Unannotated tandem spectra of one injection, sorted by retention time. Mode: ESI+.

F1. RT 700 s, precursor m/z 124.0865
(123.0901 132)
(123.9620 52)
(124.0377 164)
(124.0874 999)

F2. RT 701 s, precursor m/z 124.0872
(123.0908 124)
(123.9618 53)
(124.0192 24)
(124.0364 103)
(124.0870 999)

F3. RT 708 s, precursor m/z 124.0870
(123.0943 118)
(123.9623 58)
(124.0378 117)
(124.0868 999)

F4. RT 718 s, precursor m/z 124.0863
(119.9739 38)
(124.0872 999)

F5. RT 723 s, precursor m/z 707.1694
(225.0448 16)
(285.0074 20)
(286.0081 10)
(297.0762 11)
(357.0641 17)
(372.1000 20)
(373.0912 14)
(445.1200 13)
(447.1100 12)
(707.1685 999)

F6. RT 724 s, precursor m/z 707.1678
(82.9447 17)
(224.0610 16)
(225.0467 46)
(356.0666 30)
(371.1024 27)
(373.1049 21)
(374.0970 17)
(375.0868 17)
(446.1208 22)
(707.1701 999)

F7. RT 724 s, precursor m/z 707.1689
(133.0508 61)
(226.9939 39)
(261.1672 53)
(282.7918 39)
(499.8027 41)
(538.7753 39)
(650.6918 41)
(653.3777 58)
(686.8109 52)
(707.1707 999)

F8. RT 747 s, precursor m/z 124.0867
(123.0736 61)
(123.0891 88)
(123.9613 118)
(124.0347 53)
(124.0864 999)

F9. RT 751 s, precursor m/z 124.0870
(115.9642 12)
(124.0865 999)

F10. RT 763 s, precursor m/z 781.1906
(223.0631 33)
(299.0683 61)
(300.0575 23)
(355.0709 23)
(356.0652 23)
(372.1051 32)
(373.0984 34)
(446.1201 36)
(447.1213 23)
(781.1906 999)

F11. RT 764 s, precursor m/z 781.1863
(266.9999 21)
(285.0106 23)
(299.0659 25)
(355.0710 37)
(356.0695 32)
(357.0627 23)
(371.1007 66)
(373.0957 48)
(446.1161 37)
(781.1880 999)

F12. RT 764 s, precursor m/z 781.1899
(223.0597 24)
(285.0062 35)
(299.0765 34)
(300.0642 51)
(301.0582 45)
(355.0686 35)
(371.1012 46)
(446.1293 48)
(696.9893 23)
(781.1880 999)

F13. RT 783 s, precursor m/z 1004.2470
(224.0684 104)
(268.9818 124)
(285.0096 170)
(287.0116 117)
(300.0610 106)
(371.0998 120)
(372.1036 113)
(373.1009 133)
(447.1228 115)
(1004.2475 999)

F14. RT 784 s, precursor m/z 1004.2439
(225.0406 94)
(227.0397 103)
(285.0076 119)
(287.0055 125)
(299.0616 106)
(355.0696 102)
(356.0641 90)
(357.0748 106)
(371.0980 147)
(1004.2399 999)

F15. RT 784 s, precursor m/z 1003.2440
(285.0050 215)
(297.0835 126)
(299.0634 156)
(301.0612 164)
(355.0678 181)
(359.0294 185)
(371.1020 291)
(373.1038 157)
(447.1131 135)
(1003.2442 999)

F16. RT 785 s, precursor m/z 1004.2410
(299.0579 149)
(355.0712 224)
(359.0299 103)
(371.0928 174)
(372.0992 177)
(373.0956 183)
(446.1169 116)
(447.1158 169)
(504.1056 117)
(1004.2391 999)

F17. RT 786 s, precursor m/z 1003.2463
(299.0606 93)
(301.0555 148)
(355.0715 213)
(356.0684 131)
(359.0349 102)
(371.0984 285)
(372.1096 208)
(445.1204 175)
(503.1106 95)
(1003.2405 999)

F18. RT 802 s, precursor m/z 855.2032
(299.0601 117)
(355.0686 211)
(356.0644 50)
(357.0668 112)
(371.1038 203)
(372.0993 115)
(373.0997 140)
(445.1186 64)
(447.1181 51)
(855.2042 999)

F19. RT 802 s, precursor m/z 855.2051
(225.0483 78)
(299.0623 65)
(300.0618 88)
(355.0740 96)
(356.0716 97)
(371.0995 147)
(372.1029 93)
(373.0993 70)
(447.1144 112)
(855.2061 999)

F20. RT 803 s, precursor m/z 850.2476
(223.0658 585)
(225.0394 756)
(285.0147 773)
(286.0101 568)
(299.0582 999)
(355.0713 922)
(359.0275 839)
(371.1012 718)
(445.1220 469)
(446.1170 430)

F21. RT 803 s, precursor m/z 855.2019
(167.0506 140)
(223.0637 97)
(225.0633 64)
(299.0603 123)
(355.0724 91)
(356.0693 209)
(371.0966 184)
(372.1019 134)
(447.1097 87)
(855.2047 999)

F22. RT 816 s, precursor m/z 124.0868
(123.0723 22)
(123.0922 107)
(123.9640 56)
(124.0397 25)
(124.0627 15)
(124.0864 999)

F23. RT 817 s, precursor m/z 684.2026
(149.0432 209)
(225.0452 335)
(226.0439 181)
(285.0110 310)
(299.0615 422)
(355.0722 298)
(359.0287 249)
(429.0879 596)
(430.0887 253)
(684.2043 999)

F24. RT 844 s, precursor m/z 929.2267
(285.0115 69)
(299.0637 172)
(355.0666 161)
(356.0739 116)
(357.0620 83)
(371.1000 128)
(373.1032 71)
(445.1208 112)
(446.1269 65)
(929.2300 999)

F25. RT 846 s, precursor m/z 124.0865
(123.0748 37)
(123.0909 63)
(123.9641 104)
(124.0380 144)
(124.0867 999)

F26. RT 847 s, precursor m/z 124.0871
(123.0909 129)
(123.9640 89)
(124.0185 16)
(124.0366 72)
(124.0868 999)

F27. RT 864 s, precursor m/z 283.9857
(80.9464 77)
(87.9790 163)
(140.0701 112)
(152.9619 228)
(153.9327 120)
(195.9727 182)
(212.0539 77)
(215.9944 108)
(216.9197 74)
(237.9795 999)

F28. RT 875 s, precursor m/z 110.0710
(109.0763 509)
(109.7463 43)
(110.0233 60)
(110.0726 999)

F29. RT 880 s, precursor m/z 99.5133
(74.9409 30)
(79.0007 55)
(83.9838 41)
(88.0062 431)
(89.0005 48)
(91.0862 55)
(94.9489 35)
(97.0099 999)
(98.0081 221)

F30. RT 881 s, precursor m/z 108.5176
(78.0030 80)
(88.0034 105)
(93.9394 65)
(94.0102 105)
(96.0071 114)
(98.0149 999)
(100.0094 92)

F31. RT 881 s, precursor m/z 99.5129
(74.9389 26)
(79.0008 92)
(88.0052 461)
(89.0026 183)
(89.1142 50)
(91.9359 50)
(92.9471 35)
(97.0101 999)
(97.9239 37)
(98.0089 275)

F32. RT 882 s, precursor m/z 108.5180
(85.0066 235)
(86.0077 252)
(87.0066 160)
(93.9558 218)
(96.0075 621)
(97.0063 210)
(97.0285 243)
(98.0165 999)
(98.9494 243)
(106.0262 235)

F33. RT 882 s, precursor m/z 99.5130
(74.9370 42)
(87.0056 162)
(88.0046 94)
(88.0211 39)
(88.1036 49)
(89.0040 42)
(90.9492 34)
(96.0098 69)
(97.0104 999)
(98.0110 49)

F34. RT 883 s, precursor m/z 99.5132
(74.9442 155)
(87.0053 999)
(88.0068 512)
(88.1206 119)
(89.0016 155)
(89.0934 151)
(96.0101 978)
(97.0085 490)
(97.0299 361)
(98.0057 144)

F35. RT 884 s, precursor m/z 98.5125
(77.9247 58)
(77.9995 159)
(86.0071 78)
(87.0046 974)
(88.0050 195)
(88.9559 33)
(90.9485 86)
(95.0086 83)
(96.0094 999)
(97.0120 78)

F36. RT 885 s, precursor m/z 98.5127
(77.9991 78)
(86.0077 152)
(87.0049 999)
(88.0032 23)
(90.9495 51)
(95.0092 63)
(96.0110 984)
(96.0343 68)
(97.0078 234)

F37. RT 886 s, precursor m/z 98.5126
(78.0011 75)
(86.0089 143)
(87.0048 999)
(93.0019 41)
(95.0117 44)
(96.0105 764)
(96.0462 24)
(97.0101 71)

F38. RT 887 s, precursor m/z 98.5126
(86.0056 62)
(87.0051 999)
(87.0836 85)
(88.0202 83)
(88.9516 38)
(89.9530 36)
(95.0121 125)
(95.0467 38)
(96.0090 665)
(97.0104 158)

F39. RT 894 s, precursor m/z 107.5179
(86.0072 999)
(89.9261 168)
(97.0309 853)
(97.9542 225)
(105.0160 270)

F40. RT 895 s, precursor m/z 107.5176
(86.0074 367)
(88.0219 367)
(88.9313 264)
(90.9481 309)
(95.0125 999)
(96.0101 441)
(97.9528 309)
(98.0133 470)
(104.0190 470)

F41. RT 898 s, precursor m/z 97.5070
(78.0020 103)
(86.0102 73)
(87.0048 999)
(88.0047 83)
(88.9355 34)
(90.9448 208)

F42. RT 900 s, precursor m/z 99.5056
(79.0217 92)
(86.0083 197)
(87.0049 999)
(88.9537 69)
(89.0027 79)
(90.9467 105)
(92.9532 62)
(96.0107 122)
(97.0107 95)

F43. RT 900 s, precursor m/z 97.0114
(77.0017 20)
(78.0012 89)
(86.0073 39)
(86.9128 14)
(87.0052 999)
(88.0056 44)
(88.9994 27)
(90.9500 11)
(95.0099 18)
(97.0117 53)

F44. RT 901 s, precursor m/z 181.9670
(89.9416 125)
(90.9522 237)
(97.9715 226)
(113.9659 375)
(118.9442 110)
(131.9752 260)
(141.9598 506)
(148.9751 121)
(159.9700 999)
(177.9775 105)

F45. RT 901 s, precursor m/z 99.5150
(87.0074 999)
(88.0132 47)
(89.9422 44)
(90.9510 165)
(95.0149 54)
(96.0118 275)
(97.0097 209)
(98.0089 113)

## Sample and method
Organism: Citrus sinensis
Mass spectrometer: maXis 4G
Material: leaf
Extract: ethanol (100%)
Title: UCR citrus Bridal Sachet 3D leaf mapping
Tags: citrus, orange, HLB, greening, leaf
MassIVE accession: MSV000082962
